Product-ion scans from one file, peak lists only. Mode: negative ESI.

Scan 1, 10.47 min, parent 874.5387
	758.3284	16%
	754.5734	28%
	700.7550	13%
	626.8675	14%
	495.3722	15%
	463.2172	14%
	418.1153	12%
	405.8467	13%
	307.2640	100%
	278.1703	12%
	260.1663	12%
	99.0365	14%
	81.9154	12%
	75.0909	11%

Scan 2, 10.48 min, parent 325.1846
	325.1844	100%
	183.0124	2%
	91.3238	1%
	65.9227	1%

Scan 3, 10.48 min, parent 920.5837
	822.6087	23%
	698.3633	6%
	696.2369	6%
	510.7326	5%
	427.6765	6%
	393.6937	6%
	337.3120	43%
	305.2496	100%
	143.9389	6%
	130.0255	5%
	124.1594	5%
	96.9695	9%
	70.9909	5%
	64.9431	5%

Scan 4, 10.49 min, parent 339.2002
	339.2003	100%
	318.8403	2%
	279.0616	2%
	200.9214	3%
	192.1758	2%
	96.9701	2%
	68.8856	2%

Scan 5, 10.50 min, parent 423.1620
	325.9661	15%
	325.1845	100%
	196.1537	4%
	135.9551	3%
	102.9265	3%
	73.0780	3%
	68.9591	3%
	50.9797	3%

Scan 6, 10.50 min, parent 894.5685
	796.5817	20%
	416.7162	8%
	321.0744	7%
	311.2966	31%
	305.2491	100%
	234.2332	6%
	174.0875	5%
	167.1366	5%
	151.0692	5%
	144.1211	6%

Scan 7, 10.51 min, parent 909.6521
	797.6569	12%
	718.9664	4%
	466.5239	3%
	312.1632	3%
	255.0757	3%
	96.9697	100%
	78.9587	33%
	64.0836	3%

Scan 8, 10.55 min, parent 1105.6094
	1033.4364	13%
	1001.7621	14%
	909.6512	46%
	812.5330	14%
	770.3989	14%
	96.9697	100%
	78.9586	27%

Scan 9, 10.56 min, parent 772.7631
	621.6340	15%
	543.4611	11%
	478.8280	53%
	460.8187	65%
	442.8056	60%
	424.7941	38%
	309.7963	9%
	309.2797	100%
	283.2643	45%
	255.2334	10%
	240.9912	9%
	118.1553	9%
	96.9695	18%
	80.1018	9%

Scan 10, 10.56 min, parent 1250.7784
	1250.7809	15%
	765.5944	11%
	679.6658	9%
	288.7442	8%
	286.0162	8%
	261.2131	9%
	248.0363	8%
	176.9360	9%
	149.9298	7%
	113.9455	9%
	109.1020	7%
	96.9696	100%

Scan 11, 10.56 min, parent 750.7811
	535.2490	12%
	456.8478	100%
	438.8363	54%
	420.8249	69%
	414.4964	12%
	402.8154	13%
	318.8752	18%
	216.9295	24%
	194.9462	20%
	176.9357	12%
	118.0721	11%
	96.9694	22%
	80.9544	11%
	58.9967	11%

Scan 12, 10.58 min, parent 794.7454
	544.7600	100%
	526.7426	75%
	207.5611	65%
	144.6685	70%
	143.6292	77%
	105.1740	61%
	104.2121	63%
	102.4564	72%
	96.9697	67%
	78.4657	62%
	62.4989	55%
	58.6336	46%
	57.1103	53%
	56.8520	54%

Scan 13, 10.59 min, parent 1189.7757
	1189.7783	35%
	697.4803	20%
	657.3675	2%
	571.2524	3%
	435.2518	31%
	433.2372	8%
	417.2401	9%
	415.2255	10%
	281.2486	51%
	279.2332	43%
	171.0056	3%
	152.9959	100%
	96.9696	3%

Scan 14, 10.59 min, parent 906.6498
	96.9696	100%
	78.9587	32%

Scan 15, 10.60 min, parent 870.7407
	783.5969	64%
	772.5918	29%
	367.3576	59%
	365.3422	28%
	339.3271	57%
	333.2802	22%
	309.2801	100%
	307.2644	20%
	283.2647	25%
	281.2497	27%
	279.2334	18%
	152.9964	52%
	96.9699	10%
	78.9587	46%

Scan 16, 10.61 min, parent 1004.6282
	789.4277	8%
	715.6773	7%
	507.8296	7%
	450.7969	8%
	194.9467	14%
	176.9363	33%
	160.7996	7%
	96.9696	100%
	78.9587	31%

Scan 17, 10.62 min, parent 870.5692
	783.5934	64%
	772.5940	54%
	367.3577	72%
	365.3417	26%
	339.3261	62%
	311.2955	25%
	309.2806	100%
	307.2624	20%
	283.2646	35%
	281.2487	64%
	279.2326	26%
	152.9958	84%
	96.9697	13%
	78.9588	46%

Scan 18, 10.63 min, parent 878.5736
	780.5940	27%
	464.3149	7%
	446.3043	2%
	334.2847	6%
	333.2805	100%
	305.2494	5%
	96.9697	2%

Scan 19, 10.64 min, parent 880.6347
	782.6005	4%
	335.2862	4%
	334.2844	8%
	333.2793	8%
	96.9696	100%
	78.9588	29%

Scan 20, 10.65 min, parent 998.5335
	955.4215	5%
	900.5569	21%
	874.1471	5%
	780.5940	41%
	701.7906	4%
	539.8997	4%
	538.3447	4%
	464.3100	7%
	371.8789	4%
	344.0718	3%
	333.2805	100%
	216.9277	5%
	96.9696	18%
	78.9588	8%

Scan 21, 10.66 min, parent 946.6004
	848.6231	34%
	554.8225	6%
	456.8430	7%
	365.3434	54%
	322.3797	5%
	321.9904	6%
	303.2328	100%
	299.8041	5%
	236.0670	6%
	165.0332	5%
	140.0120	6%
	108.0004	5%
	73.0469	5%

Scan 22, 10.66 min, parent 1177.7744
	1177.7666	16%
	1152.9974	11%
	1041.5236	10%
	563.9004	9%
	546.2390	9%
	435.2517	11%
	428.6757	9%
	281.2489	36%
	267.2328	16%
	239.9193	10%
	152.9956	100%
	150.0400	8%
	121.8747	8%
	96.9696	15%

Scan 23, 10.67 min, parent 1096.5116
	907.2173	10%
	900.5514	56%
	780.5962	68%
	543.0250	10%
	538.6878	10%
	386.2980	9%
	333.2811	100%
	280.9871	9%
	216.9287	42%
	198.9178	11%
	197.0351	8%
	96.9699	20%
	78.9585	16%

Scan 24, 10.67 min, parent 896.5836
	871.5154	2%
	798.6042	31%
	337.3119	31%
	309.2840	5%
	281.2487	100%
	96.9696	2%

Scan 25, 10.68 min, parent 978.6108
	364.1452	5%
	194.9467	25%
	176.9362	20%
	96.9697	100%
	78.9587	22%

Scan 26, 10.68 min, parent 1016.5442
	966.4172	11%
	918.5641	47%
	798.6038	46%
	589.2773	10%
	501.6805	13%
	447.3937	10%
	337.3116	34%
	281.2484	100%
	226.0602	10%
	96.9699	11%

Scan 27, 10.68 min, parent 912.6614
	332.1276	4%
	322.8043	4%
	301.8762	3%
	268.1977	3%
	96.9696	100%
	78.9587	31%
	65.0723	3%

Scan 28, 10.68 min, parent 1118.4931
	780.5996	35%
	512.4838	21%
	440.2470	20%
	350.8484	19%
	333.2807	100%
	311.2280	20%
	300.8703	19%
	262.9552	19%
	174.1237	20%
	156.9299	18%

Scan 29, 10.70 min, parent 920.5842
	822.6022	32%
	543.2252	6%
	339.3281	47%
	303.2334	100%
	293.0732	6%
	263.0840	5%
	155.1820	5%
	123.8639	5%
	107.1363	5%
	96.9695	8%

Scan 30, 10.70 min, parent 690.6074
	617.9560	53%
	548.4241	45%
	491.8461	46%
	448.3927	48%
	335.0526	46%
	235.8320	46%
	194.9463	93%
	176.9363	100%
	144.9774	47%
	96.9695	82%

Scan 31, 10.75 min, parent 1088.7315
	1036.9248	5%
	603.0016	4%
	348.7244	5%
	303.7671	4%
	223.2024	4%
	96.9697	100%
	78.9587	48%

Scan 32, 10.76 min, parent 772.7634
	692.3802	16%
	606.9792	19%
	558.7932	17%
	522.7743	17%
	478.8264	70%
	460.8175	79%
	442.8067	100%
	424.7973	47%
	309.2817	20%
	281.2491	63%
	276.2108	16%
	194.9457	23%
	176.9362	20%
	96.9696	23%

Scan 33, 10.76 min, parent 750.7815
	564.7408	8%
	526.1204	9%
	456.8467	100%
	438.8329	58%
	420.8246	65%
	402.8162	10%
	318.8762	29%
	281.0898	8%
	216.9274	11%
	194.9470	39%
	176.9356	15%
	167.8570	7%
	156.1917	7%
	96.9697	31%

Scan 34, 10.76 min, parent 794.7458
	666.9362	54%
	584.0866	55%
	544.7611	88%
	526.7449	73%
	464.7867	100%
	135.1040	51%
	96.9697	77%
	87.9055	42%

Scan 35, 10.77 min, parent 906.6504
	681.3827	4%
	349.1411	3%
	317.9399	3%
	237.1009	4%
	211.9843	3%
	96.9697	100%
	91.0322	3%
	78.9588	32%

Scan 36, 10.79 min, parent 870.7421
	783.5969	49%
	576.8035	19%
	503.3518	40%
	478.8263	34%
	460.8181	15%
	442.8073	37%
	367.3577	100%
	365.3416	17%
	339.3252	15%
	279.2337	35%
	253.2177	38%
	176.9368	15%
	152.9963	49%
	78.9588	12%

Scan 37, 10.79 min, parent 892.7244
	771.6267	51%
	598.7866	100%
	562.7603	77%
	544.7569	64%
	526.7421	60%
	499.1831	50%
	482.7991	53%
	479.1416	49%
	322.7859	53%
	166.8615	47%
	125.9256	42%

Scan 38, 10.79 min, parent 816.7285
	294.7806	85%
	159.1111	100%
	82.9481	77%
	66.4808	72%
	63.5121	66%

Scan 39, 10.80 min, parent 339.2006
	339.1994	100%
	302.8687	3%
	183.0128	4%
	158.1437	2%
	90.1248	2%
	89.9318	2%

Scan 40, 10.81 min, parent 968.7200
	867.1443	33%
	606.6465	30%
	576.8060	100%
	509.6954	32%
	490.5246	26%
	486.5401	32%
	428.8009	31%
	427.1789	29%
	194.9459	47%
	176.9361	38%
	96.9694	64%
	96.8873	27%

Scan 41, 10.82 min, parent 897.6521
	785.6549	11%
	306.3439	6%
	260.8720	5%
	168.0426	6%
	96.9696	100%
	78.9587	46%
	78.0756	5%

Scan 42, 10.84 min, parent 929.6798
	878.7192	8%
	659.8030	8%
	585.7106	8%
	423.1350	9%
	345.4030	8%
	199.7748	9%
	168.0437	11%
	115.8732	8%
	96.9697	100%
	78.9588	15%

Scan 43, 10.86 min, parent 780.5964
	780.5883	6%
	492.3438	5%
	474.3309	4%
	388.0544	3%
	305.2490	100%
	165.8000	3%
	144.0777	3%

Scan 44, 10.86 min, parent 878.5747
	818.6842	7%
	780.5927	24%
	492.3479	7%
	369.8199	4%
	310.2932	3%
	305.2487	100%
	224.2444	4%
	194.9462	5%
	172.9429	3%
	168.0430	7%
	96.9694	6%
	78.9588	7%

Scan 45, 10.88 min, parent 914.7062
	863.6638	68%
	591.9398	62%
	566.7342	100%
	126.0183	45%
	114.0991	50%
	93.8757	64%

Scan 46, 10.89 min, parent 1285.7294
	1187.7538	100%
	914.0378	5%
	831.4648	17%
	593.2234	16%
	281.2482	22%
	255.2341	14%
	152.9960	41%
	122.8465	3%

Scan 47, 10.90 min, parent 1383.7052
	1308.1749	5%
	1187.7581	100%
	879.5834	5%
	831.4531	17%
	830.2856	5%
	687.3790	5%
	593.2288	9%
	530.9545	4%
	417.2379	6%
	281.2479	7%
	255.2320	5%
	152.9959	30%
	96.9697	4%

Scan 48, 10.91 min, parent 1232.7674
	1232.7612	22%
	1171.4067	7%
	563.9272	7%
	499.0838	6%
	336.9481	7%
	307.0695	7%
	96.9696	100%

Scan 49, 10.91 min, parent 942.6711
	718.1553	7%
	669.4787	6%
	668.2983	6%
	628.8771	7%
	540.7302	8%
	519.5862	7%
	431.7150	6%
	359.0131	6%
	270.2831	6%
	208.1294	5%
	197.7733	6%
	141.9780	6%
	96.9696	100%
	78.9587	36%

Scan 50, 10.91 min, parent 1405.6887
	1307.6987	43%
	1289.6897	14%
	1187.7489	100%
	1182.4856	10%
	831.4723	16%
	593.2220	11%
	391.2254	11%
	333.2947	8%
	308.9031	10%
	213.7514	8%
	152.9957	33%

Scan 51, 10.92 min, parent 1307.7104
	1209.9998	13%
	1187.7645	100%
	1007.2646	12%
	840.7969	13%
	668.6578	13%
	391.2274	14%
	273.1314	11%
	255.2330	15%
	207.0686	14%
	152.9961	20%
	132.0319	10%

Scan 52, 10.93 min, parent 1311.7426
	1213.7737	100%
	857.4712	14%
	807.1833	9%
	769.8593	9%
	420.4517	7%
	281.2492	35%
	257.7334	9%
	157.8288	7%
	152.9958	46%
	102.9500	7%

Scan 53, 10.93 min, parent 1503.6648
	1307.7048	66%
	1207.7512	16%
	1187.7451	100%
	985.5164	13%
	831.4639	16%
	646.5344	13%
	593.2298	15%
	538.8494	13%
	339.6069	12%
	278.6861	12%
	274.3029	13%
	159.3844	14%
	152.9955	26%
	127.4040	12%

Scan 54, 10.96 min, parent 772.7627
	733.4209	18%
	546.9747	18%
	478.8246	76%
	460.8168	96%
	442.8083	100%
	424.7974	39%
	420.8265	20%
	150.1238	17%
	100.8708	15%
	96.9697	27%
	66.9409	15%

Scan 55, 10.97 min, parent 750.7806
	737.1673	7%
	729.3651	7%
	456.8470	100%
	438.8344	29%
	420.8258	52%
	402.8159	8%
	318.8758	14%
	227.7467	6%
	216.9268	11%
	194.9464	14%
	156.8921	7%
	130.0605	7%
	96.9694	15%

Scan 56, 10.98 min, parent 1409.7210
	1213.7706	100%
	1136.8906	8%
	837.3481	7%
	290.6982	8%
	281.2487	12%
	177.8205	7%
	152.9959	28%
	148.1809	7%
	119.8788	7%

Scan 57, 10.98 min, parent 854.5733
	756.5914	23%
	464.3141	5%
	337.3106	5%
	309.2802	100%
	281.2490	4%
	224.1065	3%
	91.9440	3%
	80.9929	3%
	67.8821	2%

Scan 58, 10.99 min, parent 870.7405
	576.8051	100%
	478.8294	59%
	460.8197	46%
	295.7193	31%
	232.1687	30%
	224.2000	28%
	224.0491	27%
	222.7728	32%
	152.9967	32%
	120.8792	23%
	100.9189	28%
	96.9696	36%

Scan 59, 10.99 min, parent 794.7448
	792.9697	73%
	787.6821	79%
	660.4935	75%
	659.2838	86%
	538.9622	78%
	538.5312	65%
	526.7455	100%
	174.9159	63%
	139.9760	54%
	139.0071	54%
	96.9699	77%
	64.9914	50%

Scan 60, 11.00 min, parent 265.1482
	265.1480	100%
	96.9601	30%

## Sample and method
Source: Homo sapiens
MS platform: Thermo Q Exactive Orbitrap
Strain: LNCaP AI
Extract: butanol-methanol (1:1)
Material: LNCaP AI cells
Method: negative polarity, reversed-phase C18
Sample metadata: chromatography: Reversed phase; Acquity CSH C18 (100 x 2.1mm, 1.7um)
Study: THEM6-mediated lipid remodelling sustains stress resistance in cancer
